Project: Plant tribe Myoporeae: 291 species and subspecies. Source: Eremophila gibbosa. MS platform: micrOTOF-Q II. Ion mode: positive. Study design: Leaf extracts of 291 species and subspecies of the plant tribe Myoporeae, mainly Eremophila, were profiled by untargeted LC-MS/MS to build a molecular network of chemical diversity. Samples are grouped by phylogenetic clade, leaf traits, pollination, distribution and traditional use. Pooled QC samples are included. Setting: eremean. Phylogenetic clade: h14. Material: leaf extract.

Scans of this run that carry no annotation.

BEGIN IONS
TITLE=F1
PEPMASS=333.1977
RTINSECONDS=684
131.0867 9
159.0805 21
171.0759 11
173.0930 13
185.0963 9
187.1135 6
213.1285 24
214.1300 8
216.1456 6
227.1427 100
228.1462 18
241.1933 10
257.1927 16
259.1320 6
269.1891 79
270.1929 14
287.2027 24
288.1996 8
297.1833 22
298.1875 6
315.1951 39
316.1978 13
END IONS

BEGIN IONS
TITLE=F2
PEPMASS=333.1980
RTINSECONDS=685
131.0459 10
131.0826 13
159.0791 25
171.0792 10
171.1149 10
185.0953 16
199.1106 10
213.1281 24
227.1434 100
228.1431 18
241.1192 8
241.1949 13
257.1864 14
269.1884 95
270.1914 18
279.1696 8
287.2019 22
297.1853 23
315.1966 39
315.2627 8
316.1973 12
333.2030 13
END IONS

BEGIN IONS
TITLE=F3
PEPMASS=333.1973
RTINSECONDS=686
131.0829 8
145.0611 6
157.0643 8
159.0787 34
171.0818 7
171.1161 8
173.0988 13
187.1069 6
199.1117 15
213.1276 28
214.1562 7
227.1427 100
228.1458 24
241.1612 6
241.1997 13
257.1954 16
269.1917 79
270.1990 10
287.1996 25
297.1834 33
315.1925 42
316.2010 11
END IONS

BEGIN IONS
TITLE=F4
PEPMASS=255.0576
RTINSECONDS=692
153.0164 100
168.0820 39
209.0922 38
219.1768 42
END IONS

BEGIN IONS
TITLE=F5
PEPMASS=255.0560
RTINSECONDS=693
103.0550 24
129.0434 25
153.0175 100
209.0821 21
211.1063 17
END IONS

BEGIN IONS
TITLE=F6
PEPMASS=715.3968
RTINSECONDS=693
127.1039 6
305.1104 6
313.1914 13
331.1891 100
332.1938 23
349.2003 48
350.1973 11
END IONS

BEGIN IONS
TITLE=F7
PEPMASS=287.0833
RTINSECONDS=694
91.0590 3
105.0661 2
107.0492 3
119.0485 10
123.0427 5
131.0475 3
147.0443 58
148.0487 7
158.1806 2
165.0503 3
167.0344 100
168.0329 9
169.0639 3
183.0252 9
189.0455 2
210.0850 3
END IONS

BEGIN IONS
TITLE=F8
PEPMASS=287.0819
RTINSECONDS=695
119.0486 10
123.0435 4
147.0440 53
148.0467 7
167.0339 100
168.0383 8
183.0320 4
END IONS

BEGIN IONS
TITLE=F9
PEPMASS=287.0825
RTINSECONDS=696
91.0540 2
107.0494 2
119.0493 10
123.0443 3
147.0436 56
148.0469 5
167.0334 100
168.0357 8
183.0291 4
END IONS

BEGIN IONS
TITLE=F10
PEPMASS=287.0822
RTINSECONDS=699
91.0540 2
119.0487 9
123.0432 4
147.0438 54
148.0472 5
167.0337 100
168.0363 7
END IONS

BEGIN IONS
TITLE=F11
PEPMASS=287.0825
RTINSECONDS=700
91.0539 2
119.0490 9
123.0429 4
147.0438 56
148.0471 5
167.0337 100
168.0375 8
END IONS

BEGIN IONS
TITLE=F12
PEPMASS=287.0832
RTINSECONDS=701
91.0546 2
119.0488 9
123.0444 3
147.0438 54
148.0477 4
167.0338 100
168.0371 8
END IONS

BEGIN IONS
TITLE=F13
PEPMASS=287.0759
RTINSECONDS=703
91.0546 3
119.0493 9
123.0437 4
147.0440 54
148.0473 4
167.0339 100
168.0365 7
END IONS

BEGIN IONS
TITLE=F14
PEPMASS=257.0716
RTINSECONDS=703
103.0548 21
105.0610 3
131.0504 54
132.0536 5
151.0366 3
153.0185 100
154.0206 11
171.0821 4
173.0602 4
179.0294 4
197.0913 4
213.1331 4
217.1311 4
239.1051 4
255.0647 5
END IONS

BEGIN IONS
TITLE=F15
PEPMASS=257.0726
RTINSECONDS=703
91.0569 4
103.0547 18
104.0587 2
107.0516 5
131.0485 49
132.0546 5
151.0388 3
153.0186 100
154.0226 10
173.0626 4
179.0347 3
239.1053 3
END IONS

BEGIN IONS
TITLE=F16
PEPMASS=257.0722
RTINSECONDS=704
79.0546 3
91.0548 3
103.0545 15
107.0486 4
131.0488 45
132.0523 4
151.0403 3
153.0181 100
154.0201 9
173.0610 3
179.0351 2
END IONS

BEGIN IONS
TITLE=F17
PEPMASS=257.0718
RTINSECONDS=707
91.0550 2
103.0540 17
107.0490 4
131.0488 48
132.0523 4
151.0382 3
153.0181 100
154.0214 7
173.0582 2
END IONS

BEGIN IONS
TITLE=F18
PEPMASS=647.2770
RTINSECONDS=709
225.1226 2
255.1945 2
257.0811 100
258.0844 21
295.1666 5
313.1836 2
333.2059 3
373.2012 11
374.2042 5
391.2139 9
392.2162 2
END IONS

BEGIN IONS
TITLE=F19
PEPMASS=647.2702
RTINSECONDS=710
257.0817 100
258.0839 16
259.0942 2
259.1238 2
267.1712 2
295.1562 3
295.2003 4
299.2294 3
313.1850 2
333.2128 3
373.1955 16
374.2116 5
391.2244 4
392.2114 4
END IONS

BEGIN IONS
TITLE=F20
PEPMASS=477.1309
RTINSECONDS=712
97.0289 9
123.0493 3
135.0449 3
135.1041 3
153.0536 4
163.0385 100
164.0426 13
181.0450 6
203.0692 3
307.0869 3
325.0913 15
326.0933 3
END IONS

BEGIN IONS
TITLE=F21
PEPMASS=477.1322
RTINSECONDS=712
85.0265 4
97.0285 11
123.0668 3
135.0445 5
153.0557 3
163.0379 100
164.0440 9
165.0581 5
181.0489 5
265.0946 4
307.0639 4
325.0993 10
END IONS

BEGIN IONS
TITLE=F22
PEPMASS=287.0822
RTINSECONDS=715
103.0539 3
131.0488 12
167.0338 3
168.0050 40
169.0085 3
183.0287 100
184.0333 8
270.0528 33
271.0564 12
272.0623 3
285.0752 32
END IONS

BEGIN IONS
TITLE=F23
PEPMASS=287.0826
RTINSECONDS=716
103.0544 3
131.0488 12
167.0338 2
168.0049 40
169.0092 3
183.0284 100
184.0321 8
270.0522 20
271.0551 8
285.0749 17
END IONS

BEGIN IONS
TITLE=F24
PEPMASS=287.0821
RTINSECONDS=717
103.0543 4
131.0489 12
168.0053 41
169.0093 3
183.0288 100
184.0317 8
270.0524 11
271.0565 4
285.0762 8
END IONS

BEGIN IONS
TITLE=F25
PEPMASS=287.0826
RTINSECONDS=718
103.0543 3
131.0492 13
168.0054 40
169.0087 2
183.0287 100
184.0319 8
270.0529 6
271.0562 3
285.0756 5
END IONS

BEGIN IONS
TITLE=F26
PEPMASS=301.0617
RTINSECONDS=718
81.0716 46
109.0998 25
117.0762 30
127.0033 24
129.0264 26
131.0480 41
169.0727 26
173.0972 31
177.0928 53
185.0948 33
197.0070 100
201.1033 24
209.0441 35
210.0653 36
215.0147 32
259.0533 33
259.0956 41
286.0420 65
END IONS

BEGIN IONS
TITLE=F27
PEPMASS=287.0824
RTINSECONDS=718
103.0542 3
131.0488 13
168.0052 41
169.0088 3
183.0287 100
184.0319 8
270.0520 4
285.0743 3
END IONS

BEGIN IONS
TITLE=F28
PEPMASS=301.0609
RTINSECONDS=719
93.0692 35
107.0468 49
117.0749 35
131.0475 44
155.0685 30
159.0948 42
183.1130 34
186.0997 37
191.0715 55
197.0079 81
203.0839 33
209.0488 100
227.1004 34
227.1425 42
241.1697 39
259.0677 48
286.0520 58
END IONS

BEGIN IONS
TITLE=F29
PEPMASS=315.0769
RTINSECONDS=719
167.0346 2
168.0067 7
183.0316 3
300.0629 100
301.0664 17
END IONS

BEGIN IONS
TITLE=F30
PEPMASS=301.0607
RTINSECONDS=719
68.9928 42
101.0220 48
119.0804 32
121.0355 48
139.1170 35
160.1217 36
167.0440 34
173.0981 37
175.1058 60
175.1382 62
197.0094 93
199.1060 72
209.0444 100
213.1188 36
215.0179 69
215.0699 36
225.1224 32
227.1409 71
241.0934 33
241.1627 38
245.0970 39
259.0603 61
END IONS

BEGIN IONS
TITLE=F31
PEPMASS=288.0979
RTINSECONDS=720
103.0543 4
131.0490 12
168.0053 41
169.0079 3
183.0285 100
184.0321 9
END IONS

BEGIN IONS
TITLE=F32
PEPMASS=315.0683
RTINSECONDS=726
168.0051 4
300.0625 100
301.0662 15
END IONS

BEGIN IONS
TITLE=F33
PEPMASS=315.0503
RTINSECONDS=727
168.0051 4
300.0620 100
301.0652 17
302.0674 2
END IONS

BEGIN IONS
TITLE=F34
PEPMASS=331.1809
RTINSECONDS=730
145.0631 10
147.0777 10
159.0778 28
171.0783 16
185.0954 9
191.0659 10
199.1108 13
203.0695 23
205.0808 9
213.1281 54
214.1306 15
215.0683 17
215.1091 9
217.0827 10
227.1433 32
239.1026 36
240.1132 10
257.1165 100
258.1180 12
275.1252 36
276.1312 10
315.1888 14
END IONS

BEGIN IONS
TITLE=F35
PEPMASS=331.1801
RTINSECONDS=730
69.0690 4
109.1031 5
157.0633 14
159.0830 13
171.0813 16
185.0974 6
199.1087 4
203.0697 7
211.1161 7
213.1281 73
214.1306 13
215.0697 14
217.0934 5
227.1404 8
231.1374 4
239.1080 27
240.1098 9
257.1179 100
258.1183 23
275.1278 46
276.1334 11
315.1924 5
END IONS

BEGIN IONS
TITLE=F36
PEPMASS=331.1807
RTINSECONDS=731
157.0645 7
159.0802 4
171.0803 19
172.0870 3
185.0990 4
199.1091 3
201.0539 5
203.0702 3
211.1121 5
212.1160 3
213.1279 46
214.1316 9
215.0704 13
227.1404 4
229.0872 4
239.1066 30
240.1121 4
243.1020 4
257.1165 100
258.1208 14
275.1279 42
276.1316 7
END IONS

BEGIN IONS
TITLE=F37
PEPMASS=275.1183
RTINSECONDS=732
131.0960 9
143.0814 16
157.0678 15
158.0707 15
169.0747 10
171.0803 100
183.0824 15
183.1124 15
184.0880 14
185.0990 11
195.1152 10
197.0592 11
197.0948 9
199.1244 9
201.0546 13
211.1106 37
212.1231 12
213.1282 44
215.0669 24
239.1044 74
240.1098 13
257.1145 18
END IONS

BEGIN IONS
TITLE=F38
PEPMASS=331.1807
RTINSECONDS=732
157.0648 10
159.0813 3
171.0800 21
185.0954 4
198.1018 3
201.0537 4
203.0669 3
211.1147 6
212.1178 3
213.1272 59
214.1315 9
215.0714 14
216.0746 2
229.0891 4
239.1067 34
240.1106 6
257.1174 100
258.1205 17
275.1269 41
276.1336 8
295.1697 2
313.1787 3
END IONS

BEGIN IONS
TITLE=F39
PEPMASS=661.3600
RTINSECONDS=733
271.1285 3
275.1286 100
276.1304 15
295.1643 3
313.1841 16
314.1720 5
331.1888 75
332.1862 18
333.1937 4
END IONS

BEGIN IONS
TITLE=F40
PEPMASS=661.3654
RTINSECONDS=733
257.1146 5
257.1669 3
275.1284 100
276.1288 15
313.1855 17
314.1828 4
331.1917 74
332.1906 21
332.3016 5
333.2108 4
END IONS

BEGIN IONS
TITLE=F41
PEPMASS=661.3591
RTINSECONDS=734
257.1135 7
271.1258 3
275.1278 100
275.2212 5
276.1369 17
277.1369 6
296.1764 3
313.1840 11
314.1758 3
331.1911 71
332.1929 12
333.2168 3
END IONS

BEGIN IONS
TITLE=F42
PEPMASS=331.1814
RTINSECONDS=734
157.0626 7
171.0809 20
185.0959 6
198.1053 4
199.1089 2
201.0527 5
211.1088 8
213.1270 57
214.1314 9
215.0691 16
216.0692 2
229.0904 3
239.1065 31
240.1110 5
253.1211 2
257.1173 100
258.1235 14
259.1201 2
271.1323 3
275.1273 41
276.1303 8
313.1848 2
END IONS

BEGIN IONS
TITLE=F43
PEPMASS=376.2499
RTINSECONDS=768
208.1441 19
209.1314 17
292.2023 25
293.1986 49
302.1839 100
303.1939 17
END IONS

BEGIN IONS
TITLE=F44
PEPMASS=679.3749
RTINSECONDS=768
255.1310 5
257.1241 8
258.1181 5
275.1289 55
276.1346 11
313.1824 77
314.1819 19
331.0784 8
331.1896 100
332.1895 25
349.1995 24
350.2047 6
494.2593 5
569.3141 6
END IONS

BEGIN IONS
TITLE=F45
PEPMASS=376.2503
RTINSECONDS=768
209.1338 17
210.1244 10
275.1728 17
276.1761 9
292.1976 68
293.1866 47
294.1882 13
302.1834 100
303.1805 19
358.2481 10
END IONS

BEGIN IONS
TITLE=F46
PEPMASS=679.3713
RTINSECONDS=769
110.1099 4
255.1498 3
257.1163 8
269.1826 4
271.1305 3
275.1272 29
276.1332 9
295.1673 5
296.1630 3
313.1797 43
314.1825 15
331.0783 3
331.1881 100
332.1953 15
333.1900 5
349.2037 26
350.1950 3
END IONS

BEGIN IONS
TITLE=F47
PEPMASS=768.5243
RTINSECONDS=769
376.2599 100
377.2633 24
393.2867 64
394.2820 15
659.6238 3
END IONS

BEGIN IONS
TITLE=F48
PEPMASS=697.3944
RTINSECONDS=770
229.0743 5
257.1176 6
269.1957 4
271.1159 4
275.1262 14
289.1268 4
295.1686 5
313.1785 24
331.1879 100
332.1917 22
349.2040 17
350.2033 5
END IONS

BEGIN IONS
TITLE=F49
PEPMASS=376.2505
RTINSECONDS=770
185.9212 5
208.1528 6
209.1277 45
210.1258 6
218.1343 13
219.1107 6
275.1761 22
292.2022 77
293.1873 78
294.1870 16
302.1874 100
303.1909 9
358.2463 19
359.2592 7
END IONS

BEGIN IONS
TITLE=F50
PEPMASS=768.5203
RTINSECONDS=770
376.2614 100
376.4215 3
377.2598 21
378.2618 4
378.3305 2
393.2869 68
393.4050 3
394.2839 15
395.3036 3
END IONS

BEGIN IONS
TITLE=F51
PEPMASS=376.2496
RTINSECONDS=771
126.0577 4
208.1427 5
209.1282 31
210.1291 5
218.1229 9
219.1251 4
275.1772 18
292.2028 65
293.1855 59
294.1945 13
302.1860 100
303.1892 18
304.1966 3
358.2498 13
359.2551 5
END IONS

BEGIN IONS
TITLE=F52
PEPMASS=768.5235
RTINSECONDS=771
376.2589 100
377.2634 28
378.2554 3
393.2834 71
394.2890 18
394.3731 3
487.3191 2
END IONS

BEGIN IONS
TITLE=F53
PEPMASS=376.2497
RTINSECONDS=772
57.0686 5
125.0676 5
126.0581 6
208.1441 4
209.1276 41
210.1230 7
218.1316 10
219.1076 5
274.2185 4
275.1795 17
276.1745 6
292.2036 76
293.1885 67
294.1885 11
302.1851 100
303.1880 26
358.2487 15
359.2563 7
END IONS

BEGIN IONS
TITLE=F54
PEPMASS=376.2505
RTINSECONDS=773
125.0719 4
208.1434 5
209.1282 46
210.1222 5
218.1308 10
219.1146 8
275.1799 16
292.2027 78
293.1857 75
294.1912 19
302.1868 100
303.1945 16
358.2553 16
359.2485 7
END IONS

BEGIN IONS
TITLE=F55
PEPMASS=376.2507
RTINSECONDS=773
126.0565 3
208.1419 6
209.1263 34
210.1224 9
218.1229 6
275.1807 11
292.2034 49
293.1882 45
294.1906 11
302.1852 100
303.1893 18
358.2437 14
359.2618 3
END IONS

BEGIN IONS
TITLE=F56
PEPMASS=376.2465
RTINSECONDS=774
208.1461 4
209.1297 33
210.1244 5
218.1359 11
219.1156 5
275.1784 11
292.2025 61
293.1883 57
294.1973 8
302.1864 100
303.1903 16
358.2459 12
359.2439 7
END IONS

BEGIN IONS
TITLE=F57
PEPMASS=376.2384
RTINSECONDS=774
109.0769 5
126.0538 10
209.1268 40
210.1332 7
211.1333 6
218.1310 9
274.1860 6
275.1772 14
292.2043 67
293.1894 69
294.1856 9
294.2368 6
302.1849 100
303.1903 26
343.2196 6
358.2526 29
359.2487 11
360.2535 5
END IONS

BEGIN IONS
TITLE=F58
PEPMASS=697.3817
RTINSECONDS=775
203.0685 6
239.1060 8
257.1189 14
258.7964 4
275.1349 18
296.1865 4
313.1837 23
314.1800 8
314.2226 7
331.1898 100
332.1845 18
332.2255 12
333.1975 6
349.1993 17
350.2062 11
569.3298 5
END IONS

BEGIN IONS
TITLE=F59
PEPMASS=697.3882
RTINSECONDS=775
123.1095 4
189.0522 4
245.1258 4
257.1214 7
275.1246 15
289.1647 4
295.1678 4
311.1982 4
313.1801 31
314.1911 9
329.1686 5
331.1915 100
332.1886 25
332.2916 4
348.2189 4
349.1972 23
350.2151 6
END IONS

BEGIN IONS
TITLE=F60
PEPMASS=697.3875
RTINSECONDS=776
191.0692 3
203.0665 5
257.1125 4
258.1314 4
271.1411 5
271.2028 3
275.1286 12
313.1808 47
314.1843 8
331.1903 100
332.1879 20
349.2031 17
349.3062 4
350.2017 7
END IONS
